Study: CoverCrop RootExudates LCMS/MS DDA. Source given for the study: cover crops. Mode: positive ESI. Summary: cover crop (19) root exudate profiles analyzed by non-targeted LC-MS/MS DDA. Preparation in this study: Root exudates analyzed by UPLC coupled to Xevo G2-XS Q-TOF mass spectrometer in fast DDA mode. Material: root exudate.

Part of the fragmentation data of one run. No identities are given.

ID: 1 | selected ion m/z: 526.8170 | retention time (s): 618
mass       intensity
---------------------
87.0440    17
89.0585    8
89.0648    10
121.0600   8
136.0732   8
147.0844   17
177.1134   12
193.1365   12
247.2060   8
317.2130   8
371.1517   8
451.2424   8
453.2747   7
487.2365   100

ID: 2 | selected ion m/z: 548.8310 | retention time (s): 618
mass       intensity
---------------------
71.0836    31
133.0816   35
188.1076   47
211.1166   32
247.2071   54
285.1435   33
299.1949   30
375.2121   49
401.2640   75
401.2903   100
402.2854   63
407.1974   41
451.2210   37
507.8134   44

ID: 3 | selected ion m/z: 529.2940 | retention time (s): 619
mass       intensity
---------------------
313.2010   43
365.1429   100
365.1552   48
411.1894   39
411.3416   43
444.7826   46
447.2966   44
470.1533   45
489.2264   42
513.2448   91

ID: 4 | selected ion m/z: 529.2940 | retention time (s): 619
mass       intensity
---------------------
241.1587   28
331.1933   40
365.1456   77
371.1556   29
383.1690   24
389.2513   20
486.2968   20
488.2313   100
489.2422   64
493.3395   19
516.3298   20

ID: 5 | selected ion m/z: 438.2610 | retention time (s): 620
mass       intensity
---------------------
147.0861   81
151.1098   91
175.1360   51
189.0613   49
223.0622   51
240.1082   57
247.2108   68
283.1689   62
296.1653   62
371.1682   49
384.3659   62
430.6665   100

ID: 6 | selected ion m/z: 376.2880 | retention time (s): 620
mass       intensity
---------------------
97.1035    100
106.0426   60
121.0652   63
121.1005   57
156.9854   97
171.0816   63
183.0282   66
211.0403   74
216.1230   57
249.2174   57
261.1866   57
273.0576   60
335.1525   69
335.1864   83

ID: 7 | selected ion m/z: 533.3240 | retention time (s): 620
mass       intensity
---------------------
109.1085   56
117.0956   56
234.1874   100
235.0601   36
305.1118   32
332.9536   47
365.1578   59
369.1444   33
399.9426   36
407.0262   54
411.8237   61
457.0119   36
468.2694   35
515.3004   36

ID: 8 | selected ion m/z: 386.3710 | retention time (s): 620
mass       intensity
---------------------
109.1054   4
111.0117   6
148.1220   4
296.2542   7
324.3572   7
328.1758   12
338.3815   24
338.3969   9
339.3864   9
350.3684   5
350.3896   7
368.3906   100
368.4042   23
369.3937   21

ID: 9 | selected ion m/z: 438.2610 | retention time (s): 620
mass       intensity
---------------------
113.0653   94
139.0707   67
179.1100   100
343.2368   71
369.3446   71

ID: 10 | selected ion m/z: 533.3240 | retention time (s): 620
mass       intensity
---------------------
187.1162   62
223.1367   70
229.0745   98
309.2036   60
411.8001   100
447.2178   62
451.4306   51
452.1297   79
497.3449   53
517.3704   51

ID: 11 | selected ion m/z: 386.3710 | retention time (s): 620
mass       intensity
---------------------
85.1040    11
95.0909    20
98.0961    8
194.2032   8
259.1302   7
338.3708   18
339.3865   12
345.1864   7
350.3676   8
350.3875   32
368.3791   19
368.3974   100
369.3906   27
386.3756   22

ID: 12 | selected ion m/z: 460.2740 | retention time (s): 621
mass       intensity
---------------------
125.0989   49
167.0385   74
212.1104   33
218.0894   42
258.1115   33
273.1172   77
281.8556   62
287.1644   31
287.2382   36
312.1870   36
371.1711   34
373.0135   33
405.1598   77
418.1087   100

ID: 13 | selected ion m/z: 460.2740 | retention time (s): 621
mass       intensity
---------------------
83.0898    45
121.0582   51
178.1396   70
229.1272   47
238.1140   51
240.1151   53
256.1091   40
269.0546   64
303.2299   49
309.1784   85
339.1449   100
376.3209   40
380.2339   40
432.3591   45

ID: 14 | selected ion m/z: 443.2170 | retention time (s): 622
mass       intensity
---------------------
147.1173   47
155.0845   39
169.0895   34
199.0883   42
203.1084   39
259.1271   70
277.1310   81
297.0728   39
321.1747   36
343.9965   100
384.2628   34
410.0783   41
425.1592   36
429.2083   38

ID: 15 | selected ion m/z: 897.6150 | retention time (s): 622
mass       intensity
---------------------
297.1242   2
426.3291   2
451.1769   2
524.7286   2
552.2762   2
680.4351   2
771.0203   2
805.9723   2
812.6439   2
815.9549   2
856.9961   4
858.2596   2
870.6175   2
897.6163   100

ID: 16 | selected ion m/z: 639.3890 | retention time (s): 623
mass       intensity
---------------------
73.0644    58
212.1054   60
239.1526   70
294.1563   70
300.1335   55
379.9775   55
439.1872   62
441.2757   100
445.2637   55
497.3645   65
569.3113   70
576.3156   55
610.3873   65
618.3732   60

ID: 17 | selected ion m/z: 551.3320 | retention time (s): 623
mass       intensity
---------------------
112.1028   21
137.0921   19
179.1465   35
227.2038   21
277.1638   20
293.1797   26
312.7719   42
341.0824   21
350.9778   23
378.0103   22
406.1381   21
473.1894   21
483.7877   22
511.3216   100

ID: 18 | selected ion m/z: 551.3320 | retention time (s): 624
mass       intensity
---------------------
115.0672   7
147.1021   6
229.1371   6
236.1506   8
246.1498   6
255.1228   6
278.9161   9
324.0508   14
343.2088   10
366.0413   9
453.9982   6
511.2710   6
541.0336   6
551.3300   100

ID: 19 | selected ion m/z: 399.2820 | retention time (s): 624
mass       intensity
---------------------
154.0325   31
156.0247   34
203.0625   30
207.0668   54
212.0479   36
223.0701   34
241.0048   31
269.2284   57
305.2249   63
315.1596   100
315.1714   39
316.1631   39
321.0171   39
359.2358   54

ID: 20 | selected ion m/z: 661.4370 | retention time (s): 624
mass       intensity
---------------------
118.0892   3
121.0768   3
164.1001   5
237.1548   3
408.2546   4
442.2270   3
457.3158   3
461.1107   2
541.8744   3
572.2567   3
625.3300   3
631.7725   3
639.1535   4
661.4453   100

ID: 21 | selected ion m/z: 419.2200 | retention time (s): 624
mass       intensity
---------------------
109.1056   62
131.0891   69
167.9175   33
175.1125   36
208.1353   38
225.1375   62
241.1310   38
266.1378   100
337.1941   41
341.0366   34
342.2115   38
366.2500   53
373.2424   71
401.2709   36

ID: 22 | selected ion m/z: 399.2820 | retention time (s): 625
mass       intensity
---------------------
99.9892    20
143.0976   20
145.0237   20
167.0684   16
171.0106   48
178.9540   18
270.1431   20
299.1974   18
301.1826   20
315.1573   100
318.2181   25
341.2009   33
359.1402   23
399.2807   92

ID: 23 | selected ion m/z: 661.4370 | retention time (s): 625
mass       intensity
---------------------
177.1089   2
179.0983   2
211.0831   2
320.2388   2
369.9165   2
379.2008   2
385.1241   2
395.1867   2
543.2286   4
575.3743   4
579.3375   2
581.0845   2
626.3896   2
661.4465   100

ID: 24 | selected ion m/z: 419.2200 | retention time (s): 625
mass       intensity
---------------------
126.0398   49
159.0449   34
173.0897   45
207.1255   35
207.1456   68
217.0760   35
223.1080   72
274.1805   46
275.1870   42
308.3011   100
378.3099   47
379.2231   45
395.8265   62
405.0720   35

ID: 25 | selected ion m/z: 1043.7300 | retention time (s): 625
mass       intensity
---------------------
473.2902   61
535.6793   61
536.2275   73
708.3395   76
874.5947   100
903.4013   64
907.4632   61
943.7238   64
977.7728   73
998.0874   61
1008.5883  61
1021.8582  70
1025.4917  76
1027.5587  64

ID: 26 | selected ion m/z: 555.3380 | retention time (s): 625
mass       intensity
---------------------
59.0507    33
89.0611    100
133.0799   62
133.0854   56
163.0812   44
177.1147   37
239.1484   51
277.0965   36
283.1750   29
295.1818   47
313.1696   32
455.2534   28
483.3344   37
541.3481   33

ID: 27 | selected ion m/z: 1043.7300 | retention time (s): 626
mass       intensity
---------------------
643.0247   19
697.2722   17
792.1911   9
857.1453   14
874.8987   10
880.5303   13
922.8232   9
934.1901   10
958.9542   17
959.0008   10
959.3644   11
998.0427   11
1040.0159  10
1043.7439  100

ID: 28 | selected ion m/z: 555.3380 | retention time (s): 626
mass       intensity
---------------------
89.0603    36
89.0657    21
133.0841   100
175.1434   15
177.1113   34
221.1342   18
225.1032   19
253.1010   14
371.2264   30
469.2437   15
514.3934   35
515.2520   12
515.2994   21
515.3349   12

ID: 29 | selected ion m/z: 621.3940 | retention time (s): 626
mass       intensity
---------------------
245.1555   11
282.1877   11
297.2329   8
331.1887   9
395.1954   9
402.2621   10
477.2389   10
517.1931   11
553.3409   11
560.3718   8
564.3719   12
581.1201   8
585.4028   17
621.3985   100

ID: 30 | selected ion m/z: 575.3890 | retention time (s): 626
mass       intensity
---------------------
166.0864   9
167.1780   15
277.8936   8
287.2406   8
297.2409   39
301.0617   10
301.0748   8
301.0854   14
301.1606   11
356.7605   8
512.2825   9
518.3294   13
535.2272   9
575.3821   100

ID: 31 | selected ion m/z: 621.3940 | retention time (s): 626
mass       intensity
---------------------
114.0583   23
175.0916   8
181.0883   7
226.1471   10
342.1111   8
348.2162   12
376.1857   8
405.2503   8
518.2194   7
554.9786   8
565.3590   23
568.4417   7
587.4825   9
621.4017   100

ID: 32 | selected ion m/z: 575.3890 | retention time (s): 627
mass       intensity
---------------------
167.1390   42
189.1751   89
278.9742   47
285.1087   42
295.2719   49
297.2323   82
298.2469   62
376.1432   53
475.2634   53
495.0327   100
514.6609   51
518.5298   47
534.3715   47
538.3013   51

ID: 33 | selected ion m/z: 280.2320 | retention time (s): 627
mass       intensity
---------------------
67.0566    32
69.0706    33
81.0708    82
91.0531    24
93.0735    36
95.0860    100
105.0718   22
107.0858   42
109.1030   69
119.0856   38
121.1009   29
161.1360   27
202.0509   55
211.1134   80

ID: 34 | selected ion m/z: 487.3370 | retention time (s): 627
mass       intensity
---------------------
97.1043    100
165.9698   54
220.1105   78
241.1313   80
281.0930   52
325.1691   63
343.2293   54
345.2146   50
365.1425   78
365.1563   52
379.2366   52
391.1341   65
417.1814   50
446.1491   52

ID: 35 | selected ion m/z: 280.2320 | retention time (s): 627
mass       intensity
---------------------
67.0561    33
81.0697    45
83.0852    31
91.0558    27
93.0692    32
95.0851    100
97.1030    24
107.0854   28
109.1015   64
119.0852   29
121.1013   26
133.1024   39
202.0518   41
211.1134   66

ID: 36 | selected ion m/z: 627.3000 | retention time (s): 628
mass       intensity
---------------------
83.0453    69
123.0783   77
237.1155   97
238.1163   57
325.1729   60
345.2454   94
371.1980   57
411.3369   57
463.2792   57
540.1660   57
556.4777   100
561.3839   71
567.3256   66
612.6956   66

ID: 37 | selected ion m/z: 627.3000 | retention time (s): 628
mass       intensity
---------------------
133.0898   2
175.0918   2
177.1149   2
201.1220   1
239.0260   2
306.1196   1
308.9152   2
347.2520   1
355.0558   3
431.2473   2
454.2979   2
461.2142   2
545.9524   2
627.3088   100

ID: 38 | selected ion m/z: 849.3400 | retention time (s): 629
mass       intensity
---------------------
117.0886   3
265.8823   3
317.1750   2
368.1566   2
453.1663   4
539.2075   2
651.3599   5
754.2881   2
763.3080   2
763.8083   2
791.3494   2
796.4625   3
804.0876   3
849.3416   100

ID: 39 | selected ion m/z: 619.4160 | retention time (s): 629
mass       intensity
---------------------
147.1057   53
170.0730   80
263.1346   71
280.8998   59
295.1676   96
302.0288   59
312.1069   57
330.1858   45
350.8961   65
368.2012   51
455.2749   61
479.2828   63
497.3149   61
561.2590   100

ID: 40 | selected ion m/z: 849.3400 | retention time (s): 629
mass       intensity
---------------------
133.0909   2
141.0926   2
291.2292   1
457.2375   1
509.2195   2
632.6332   1
731.2934   2
762.7944   1
763.8011   2
797.3454   4
797.8025   3
806.3391   2
808.2598   2
849.3427   100

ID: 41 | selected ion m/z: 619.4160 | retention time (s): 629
mass       intensity
---------------------
117.0954   25
149.0243   22
278.1552   25
319.2343   25
335.2044   27
386.7555   25
391.2230   24
392.1037   24
449.2707   39
492.9846   29
509.0895   22
533.1996   30
533.2617   26
579.8277   100

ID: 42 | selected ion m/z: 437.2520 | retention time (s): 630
mass       intensity
---------------------
133.0896   62
139.1136   30
143.0251   81
199.1510   41
209.7975   35
237.1615   39
237.1881   42
270.9174   100
372.6613   39
377.2674   67
386.7096   33
399.0907   30
406.3925   49
437.2571   56

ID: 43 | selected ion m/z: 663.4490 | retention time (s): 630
mass       intensity
---------------------
61.8863    36
173.1380   50
291.1963   35
300.1183   40
314.1926   31
345.2144   55
363.2508   56
379.2991   100
415.1517   29
506.9723   46
544.3159   56
556.1169   31
605.2073   41
633.3934   32

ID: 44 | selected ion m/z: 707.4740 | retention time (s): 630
mass       intensity
---------------------
133.0847   40
145.1226   55
150.0632   40
305.0922   47
347.1484   38
351.0727   70
443.2301   38
509.4563   40
545.8988   67
588.3878   38
614.9023   40
615.4030   38
664.1313   38
689.8533   100

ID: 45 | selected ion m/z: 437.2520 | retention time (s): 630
mass       intensity
---------------------
111.0801   50
121.0301   66
181.1217   48
228.1317   48
232.8968   60
243.0575   100
287.2084   58
317.2134   60
346.9806   48
355.1296   48
364.2275   48
390.1626   62
398.1618   52
409.1716   56

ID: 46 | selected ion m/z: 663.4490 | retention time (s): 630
mass       intensity
---------------------
87.0388    18
130.0381   25
240.7740   15
321.0786   21
337.2716   14
341.1592   27
371.1262   26
432.0967   14
469.8679   100
480.4168   22
511.2162   18
518.1885   16
526.9553   18
632.8822   33

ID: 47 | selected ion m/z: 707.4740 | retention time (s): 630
mass       intensity
---------------------
99.0786    35
149.0943   39
329.2118   54
371.1462   42
395.8412   47
481.2232   35
549.2438   44
578.1489   35
580.2391   53
615.3980   33
643.4755   100
650.2182   47
665.9681   46
690.4513   33

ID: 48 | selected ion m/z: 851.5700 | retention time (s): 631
mass       intensity
---------------------
212.7541   2
308.9854   1
333.0152   1
523.3561   1
539.2571   1
543.2859   1
657.4333   1
709.3883   3
748.8987   1
769.9358   1
810.2911   1
811.9744   1
846.6135   2
851.5732   100

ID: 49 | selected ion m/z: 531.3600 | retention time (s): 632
mass       intensity
---------------------
105.0747   46
145.0518   44
157.9986   62
210.0079   98
293.1799   48
296.7516   96
363.1603   56
379.2327   62
396.7790   71
399.9798   100
404.0086   62
454.3350   46
474.9240   75
504.2689   81

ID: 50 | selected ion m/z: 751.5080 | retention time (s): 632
mass       intensity
---------------------
147.1009   37
210.0344   35
332.1901   39
367.2122   86
418.2372   84
469.1967   70
535.2936   65
541.9969   44
543.0713   37
567.4732   100
600.0814   39
618.7998   37
693.2242   42
706.3379   58

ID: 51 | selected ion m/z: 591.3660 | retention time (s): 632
mass       intensity
---------------------
131.1125   100
157.1066   52
237.1563   43
241.1042   65
245.1164   63
336.9907   67
349.1795   48
421.1293   52
429.2748   76
436.2178   48
461.2394   57
499.3538   65
558.3289   61
584.8872   87

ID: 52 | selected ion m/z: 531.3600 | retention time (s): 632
mass       intensity
---------------------
133.0866   50
262.1074   52
297.1832   80
301.1815   57
314.1926   60
329.0694   75
349.9166   65
360.2686   65
400.4452   82
409.8104   55
409.9553   100
411.2934   57
481.4136   70
490.3593   55

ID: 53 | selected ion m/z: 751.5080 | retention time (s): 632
mass       intensity
---------------------
373.0682   40
399.2077   100
414.8360   32
453.3649   31
545.2524   33
601.9307   29
603.2609   35
606.4427   46
609.3257   29
626.4833   33
670.9429   31
694.1374   32
710.4574   29
712.3613   31

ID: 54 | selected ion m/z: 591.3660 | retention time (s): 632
mass       intensity
---------------------
109.0683   20
213.1066   15
271.3100   13
297.1476   11
309.1338   14
310.2465   24
362.8207   14
382.1270   15
389.0649   16
465.3094   26
525.2478   16
547.2087   12
573.3548   14
591.3629   100

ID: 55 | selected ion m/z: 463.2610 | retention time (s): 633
mass       intensity
---------------------
93.0628    39
131.0526   38
149.1359   62
195.1074   59
227.1141   100
227.1840   44
238.9872   38
267.2681   41
291.2514   43
311.2495   92
363.1804   48
381.2980   75
388.1676   67
405.2444   61

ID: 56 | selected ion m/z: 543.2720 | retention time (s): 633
mass       intensity
---------------------
101.9602   35
117.0954   35
187.1190   77
210.0801   42
248.8182   100
267.0359   62
277.2143   70
305.2481   37
345.2536   50
380.1764   38
401.1729   50
442.8163   43
464.2536   50
500.3108   40

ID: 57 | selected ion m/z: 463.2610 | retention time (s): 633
mass       intensity
---------------------
135.1307   56
136.0461   100
136.1144   52
222.0317   58
263.1689   72
265.0996   50
267.2757   46
311.2803   50
364.1978   48
379.2879   58
382.7908   48
412.2391   54
417.1451   72
446.2614   72

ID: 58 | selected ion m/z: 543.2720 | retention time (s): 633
mass       intensity
---------------------
112.1107   36
235.0644   49
261.2200   38
333.1483   45
353.1346   45
373.2296   57
375.2085   57
377.8700   53
380.1711   51
428.1890   38
432.9753   45
467.9426   100
499.3625   62
500.7142   45

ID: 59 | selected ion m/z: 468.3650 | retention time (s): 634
mass       intensity
---------------------
89.0619    43
133.0905   100
152.1093   6
172.9981   8
177.1116   25
203.0649   13
213.2257   12
249.1236   8
257.2445   11
283.1674   12
297.1197   8
353.2676   25
386.1830   16
446.2617   6

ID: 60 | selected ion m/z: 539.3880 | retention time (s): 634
mass       intensity
---------------------
89.0564    84
89.0644    100
133.0852   94
133.0961   40
273.2367   49
291.2140   35
301.2846   35
388.9439   40
408.4060   45
413.2848   50
451.2321   37
479.2843   68
498.2787   53
522.3253   53

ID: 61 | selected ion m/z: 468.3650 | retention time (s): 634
mass       intensity
---------------------
85.1016    37
89.0554    10
89.0624    23
107.0771   8
133.0867   100
177.1147   12
213.2253   19
245.0280   8
257.2486   15
283.1753   12
297.1836   10
386.1547   8
386.1799   18
400.1901   9

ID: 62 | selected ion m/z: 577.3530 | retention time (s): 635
mass       intensity
---------------------
101.0574   53
145.0805   49
177.1222   49
280.1720   45
281.1070   63
335.7616   100
363.2876   55
367.2489   80
432.2567   71
518.2405   61
521.2764   59
549.8269   53
554.3510   84
571.0906   67

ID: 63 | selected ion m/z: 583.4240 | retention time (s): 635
mass       intensity
---------------------
71.0840    67
89.0587    76
89.0632    60
118.0994   86
133.0923   75
179.0680   46
179.1197   89
213.2195   100
220.0284   58
280.1879   75
327.1237   67
391.2498   47
415.2174   81
522.9995   74

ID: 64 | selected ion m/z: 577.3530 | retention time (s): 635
mass       intensity
---------------------
105.0702   35
121.0677   42
189.0495   100
206.1470   40
273.0992   55
299.2053   48
305.2543   58
347.1466   37
349.3681   65
413.1289   40
414.2951   38
424.3670   45
432.7374   37
558.3314   82

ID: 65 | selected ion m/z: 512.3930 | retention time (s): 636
mass       intensity
---------------------
127.1502   18
133.0844   100
133.0994   19
134.0967   19
148.0894   26
177.1102   15
236.1563   15
292.2295   14
320.3315   15
327.2040   29
471.2580   17
472.3601   25
473.3594   18
495.3334   28

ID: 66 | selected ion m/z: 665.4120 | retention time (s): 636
mass       intensity
---------------------
83.8956    49
145.1193   100
249.1058   65
273.0634   49
286.8312   47
299.2069   77
517.7452   86
530.0100   88
543.2411   84
569.2919   60
606.4561   56
608.4177   49
639.9341   58
647.3875   53

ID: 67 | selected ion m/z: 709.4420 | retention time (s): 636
mass       intensity
---------------------
163.1201   2
177.1140   1
229.1694   1
307.2121   1
388.3317   1
390.2165   1
394.2807   2
595.4476   1
617.3589   1
669.9402   1
670.9117   1
694.3717   1
696.0715   1
709.4495   100

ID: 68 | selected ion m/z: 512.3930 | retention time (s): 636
mass       intensity
---------------------
89.0634    100
133.0894   69
177.1120   80
211.1042   42
266.1090   42
327.1954   41
382.1973   27
431.0846   36
448.2584   27
451.9998   54
472.3758   29
472.3903   34
473.3654   53
477.2610   31

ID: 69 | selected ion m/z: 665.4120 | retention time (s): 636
mass       intensity
---------------------
164.9250   88
233.1819   100
355.9426   88
380.1799   73
381.3077   73
424.8212   91
501.1598   82
508.2743   94
518.0190   88
527.2520   88
528.6190   94
560.6547   79
588.2976   82
617.4587   100

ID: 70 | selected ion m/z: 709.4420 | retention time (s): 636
mass       intensity
---------------------
198.1446   30
289.0477   40
315.8954   54
573.3558   35
595.2961   67
617.4049   34
633.2880   37
651.3066   39
651.4735   37
679.4985   59
679.9728   100
689.6075   30
693.8017   31
701.3406   65

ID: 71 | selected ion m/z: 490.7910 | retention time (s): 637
mass       intensity
---------------------
80.9509    62
89.0613    45
215.1263   36
225.1154   53
249.1638   52
307.2082   41
319.2208   43
363.2440   36
377.2399   45
391.2762   100
394.2485   85
402.2612   85
450.3605   45
471.2388   36

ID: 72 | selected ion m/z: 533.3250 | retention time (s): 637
mass       intensity
---------------------
102.0931   65
144.0770   23
159.1132   21
165.0952   35
232.1268   35
235.2079   29
236.0923   31
249.1095   24
312.3093   100
334.1903   26
366.1933   21
417.2195   26
422.2457   29
466.2900   23

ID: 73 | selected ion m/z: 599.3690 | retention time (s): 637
mass       intensity
---------------------
115.0734   52
117.0882   52
175.1316   55
222.8683   75
281.1900   86
342.0981   57
399.2866   100
423.4731   61
456.0936   68
480.2533   68
516.0909   75
558.1349   80
565.3660   64
583.0919   91

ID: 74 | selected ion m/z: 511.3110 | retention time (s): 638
mass       intensity
---------------------
87.0455    21
133.0840   59
133.1023   27
209.1011   18
251.1464   21
282.2028   23
311.2992   34
312.2983   100
312.3151   79
385.1823   50
386.1874   24
430.3212   20
466.2697   23
470.2896   25

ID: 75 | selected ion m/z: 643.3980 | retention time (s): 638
mass       intensity
---------------------
133.0850   100
140.0711   88
181.9578   54
207.0706   85
249.1728   52
261.1099   62
339.1859   52
393.7596   52
480.9324   88
516.3656   62
579.3240   58
590.3911   83
604.1308   54
626.3625   54

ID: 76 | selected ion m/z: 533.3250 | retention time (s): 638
mass       intensity
---------------------
83.0898    20
137.1286   23
264.9648   26
267.1570   35
296.1743   22
302.1466   22
311.2949   56
312.3011   100
364.2898   20
487.0836   31
488.1867   29
503.5165   28
520.2350   22
527.5449   28

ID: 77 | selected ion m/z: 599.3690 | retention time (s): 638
mass       intensity
---------------------
133.0890   90
175.1289   34
187.1256   52
236.1768   100
251.0990   29
299.2485   25
313.2740   36
333.8701   25
385.1801   34
405.2889   53
492.8819   28
571.8364   47
574.3864   31
583.3623   40

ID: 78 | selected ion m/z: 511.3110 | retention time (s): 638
mass       intensity
---------------------
94.0661    28
117.0895   35
133.0822   39
149.0242   26
169.1459   28
303.1287   35
311.3032   87
312.3011   100
313.3035   47
377.1884   56
385.1829   24
449.3172   30
471.3132   23
473.2339   53

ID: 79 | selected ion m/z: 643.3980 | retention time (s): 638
mass       intensity
---------------------
133.0873   100
259.1624   39
421.3041   61
461.1112   41
461.7965   57
516.6314   34
537.7838   57
539.3591   51
565.2252   39
576.4316   43
596.8759   38
599.4828   39
603.2248   39
631.2773   46

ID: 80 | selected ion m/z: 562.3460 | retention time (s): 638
mass       intensity
---------------------
191.1830   44
204.0951   32
354.2009   17
370.0830   31
394.9366   31
398.1414   18
508.8323   19
521.2487   17
526.9064   19
528.3734   24
533.8564   18
534.3630   34
539.8337   100
542.6645   22

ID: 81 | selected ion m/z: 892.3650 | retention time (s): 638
mass       intensity
---------------------
164.9329   4
234.1848   3
267.1146   2
495.7336   3
511.1562   2
544.2207   4
609.2715   7
712.2973   5
757.1998   3
764.3345   4
799.4020   2
834.5127   4
889.4832   5
892.3657   100

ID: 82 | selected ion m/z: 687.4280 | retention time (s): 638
mass       intensity
---------------------
133.0842   51
148.0924   44
290.8970   82
344.2186   51
351.2328   76
482.3758   49
491.4099   47
553.3555   58
566.6227   53
603.8867   53
615.2255   100
621.0757   42
626.3466   53
647.3644   58

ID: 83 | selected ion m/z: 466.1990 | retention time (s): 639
mass       intensity
---------------------
130.0439   25
133.0845   38
193.0051   54
196.9495   43
214.1331   30
224.9428   54
241.1958   22
258.1668   29
285.1760   35
308.1930   30
340.2578   23
384.2507   44
385.1758   100
385.1947   27

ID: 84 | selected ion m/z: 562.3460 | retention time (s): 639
mass       intensity
---------------------
133.0926   45
271.1339   47
302.9040   42
354.2049   42
354.2243   41
362.1996   84
448.9302   72
480.1848   39
483.2918   100
489.8025   36
521.2493   39
540.8299   36
544.7000   73
551.5936   47

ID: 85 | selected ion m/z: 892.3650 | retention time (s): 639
mass       intensity
---------------------
158.9006   7
195.1255   11
244.1396   6
313.8539   7
455.2494   9
484.2271   8
570.9664   5
692.0507   7
763.3204   5
797.3080   8
813.1364   5
856.5902   6
878.1994   10
892.3610   100

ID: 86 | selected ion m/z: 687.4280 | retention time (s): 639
mass       intensity
---------------------
122.0968   2
137.0954   2
144.0753   2
175.0945   2
188.1069   3
223.1563   2
237.0428   3
387.2725   2
431.9346   2
503.3205   2
541.8538   2
628.3630   2
660.4080   2
687.4368   100

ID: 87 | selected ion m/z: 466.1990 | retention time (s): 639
mass       intensity
---------------------
119.0816   17
171.0860   14
211.1425   47
216.0410   16
224.9482   26
280.1920   14
357.2875   14
384.2272   14
384.2590   67
385.1796   100
385.2693   17
425.2250   27
425.2857   25
426.2989   18

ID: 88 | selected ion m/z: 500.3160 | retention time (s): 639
mass       intensity
---------------------
55.0554    55
99.9883    93
123.1267   59
172.8959   100
207.0708   52
274.0934   66
325.1802   59
358.7070   68
418.1688   52
448.3054   55
455.2746   59
459.2812   80
460.2539   95
487.3362   59

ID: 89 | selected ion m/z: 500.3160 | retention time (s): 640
mass       intensity
---------------------
112.0498   37
123.9394   45
141.9174   43
146.0233   100
148.1051   33
259.1613   55
313.2082   47
318.2484   48
331.1881   47
385.1908   43
467.2029   43
479.2352   47
483.3748   47
491.8677   55

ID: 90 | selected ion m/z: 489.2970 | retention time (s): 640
mass       intensity
---------------------
117.0988   47
121.1069   49
133.0677   57
281.1959   76
291.0670   57
293.1854   47
376.2712   45
408.1736   49
408.3068   76
417.2883   59
429.2827   84
430.3038   100
466.3591   53
472.3401   71

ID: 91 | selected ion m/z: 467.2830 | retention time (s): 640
mass       intensity
---------------------
99.0793    20
117.0936   18
117.0993   38
177.1238   30
196.0284   18
323.1876   20
337.0716   35
340.2697   42
354.2831   25
385.1781   100
385.2001   21
385.2647   22
386.1899   28
464.1916   21
